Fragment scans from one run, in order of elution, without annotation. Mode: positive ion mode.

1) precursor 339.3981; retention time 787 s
INTENSE [above 50% of base peak] at m/z 321.257.
MODERATE [15-50%] at m/z 322.298 303.315.
FAINT [below 15%] at m/z 304.199 283.166 269.112 255.169 241.115 237.148 227.149 209.174 205.161 199.095 195.209 185.086 181.164 171.144 167.101 163.155 157.145 153.084 149.099.

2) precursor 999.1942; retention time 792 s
INTENSE [above 50% of base peak] at m/z 970.641.
MODERATE [15-50%] at m/z 972.618 971.617.
FAINT [below 15%] at m/z 980.598 955.704 954.571 914.709 913.705 913.524 885.542 884.589 867.549 858.581 857.557 802.472 801.481 800.527 745.426 744.424 730.447 724.536 631.403.

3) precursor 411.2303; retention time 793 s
INTENSE [above 50% of base peak] at m/z 393.254.
MODERATE [15-50%] at m/z 394.269 191.111.
FAINT [below 15%] at m/z 324.222 323.215 269.208 268.115 267.092 231.099 215.100 213.081 201.111 192.093 175.087 173.074 145.078.

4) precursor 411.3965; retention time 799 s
INTENSE [above 50% of base peak] at m/z 393.254.
MODERATE [15-50%] at m/z 394.286 191.082.
FAINT [below 15%] at m/z 395.216 392.240 369.226 337.253 325.178 309.172 295.095 287.319 269.174 267.063 253.122 241.116 231.120 215.029 213.088 201.093 192.139 175.092 173.059.

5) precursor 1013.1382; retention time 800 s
INTENSE [above 50% of base peak] at m/z 984.687.
MODERATE [15-50%] at m/z 986.627 985.640.
FAINT [below 15%] at m/z 994.586 968.650 928.665 927.654 913.519 899.591 898.676 872.571 871.542 815.476 814.646 803.496 800.579 759.481 758.524 745.454 744.423 687.358 631.392.

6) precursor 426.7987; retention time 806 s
INTENSE [above 50% of base peak] at m/z 381.266 379.250.
MODERATE [15-50%] at m/z 409.296 408.279 407.207 382.247 380.276 363.225 337.227 309.196 301.165 283.085 255.146.
FAINT [below 15%] at m/z 410.276 397.260 383.246 299.104 285.126 269.135 257.111 253.066 199.090.

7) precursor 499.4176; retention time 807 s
INTENSE [above 50% of base peak] at m/z 329.231 242.217.
MODERATE [15-50%] at m/z 480.355 439.181 300.274.
FAINT [below 15%] at m/z 483.165 482.242 481.233 467.241 462.383 461.291 455.017 454.176 453.188 452.179 440.219 437.219 385.107 381.136 330.228 282.179 243.182.

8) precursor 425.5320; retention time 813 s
INTENSE [above 50% of base peak] at m/z 408.303 407.263.
MODERATE [15-50%] at m/z 379.239 191.034.
FAINT [below 15%] at m/z 409.340 406.275 381.337 380.251 365.052 339.202 309.183 295.165 283.077 281.082 269.182 267.153 255.065 237.120 231.103 211.065 197.067 149.190.

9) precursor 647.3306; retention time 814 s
INTENSE [above 50% of base peak] at m/z 591.289 441.243.
MODERATE [15-50%] at m/z 645.381 630.244 629.279 627.276 611.382 609.349 592.293 442.274 385.171 347.173 291.131.
FAINT [below 15%] at m/z 631.368 628.330 613.218 601.292 567.313 386.207 329.155 313.114 235.021.

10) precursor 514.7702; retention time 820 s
INTENSE [above 50% of base peak] at m/z 422.512.
MODERATE [15-50%] at m/z 423.505 240.243.
FAINT [below 15%] at m/z 496.282 495.236 481.155 268.239 241.199.

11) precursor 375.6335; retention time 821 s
INTENSE [above 50% of base peak] at m/z 251.111 249.153.
MODERATE [15-50%] at m/z 305.189 277.146 250.119 223.090.
FAINT [below 15%] at m/z 359.244 358.265 293.093 291.152 263.116 252.077 248.076 235.065 224.115 221.090 209.090 195.099 193.065 183.142 157.107 119.081.

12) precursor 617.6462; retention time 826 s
INTENSE [above 50% of base peak] at m/z 601.426 599.268 539.253 537.022 533.523 449.209 437.061.
MODERATE [15-50%] at m/z 582.397 580.929 580.303 573.236 571.211 555.431 553.420 537.334 490.709 476.203 361.334 355.147 352.082 351.241 266.959.

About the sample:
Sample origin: Fungi
Instrument: amaZon X
Study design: Crude extracts of many fungal strains isolated from plant root endosphere were profiled by UPLC-ESI-MS/MS for chemotaxonomy. Each run is a different strain in pure culture.
Preparation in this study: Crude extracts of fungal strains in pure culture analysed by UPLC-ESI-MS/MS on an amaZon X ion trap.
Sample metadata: method: UPLC-ESI-MS/MS, amaZon X; material: crude extract of pure fungal culture; setting: root endosphere isolate
Data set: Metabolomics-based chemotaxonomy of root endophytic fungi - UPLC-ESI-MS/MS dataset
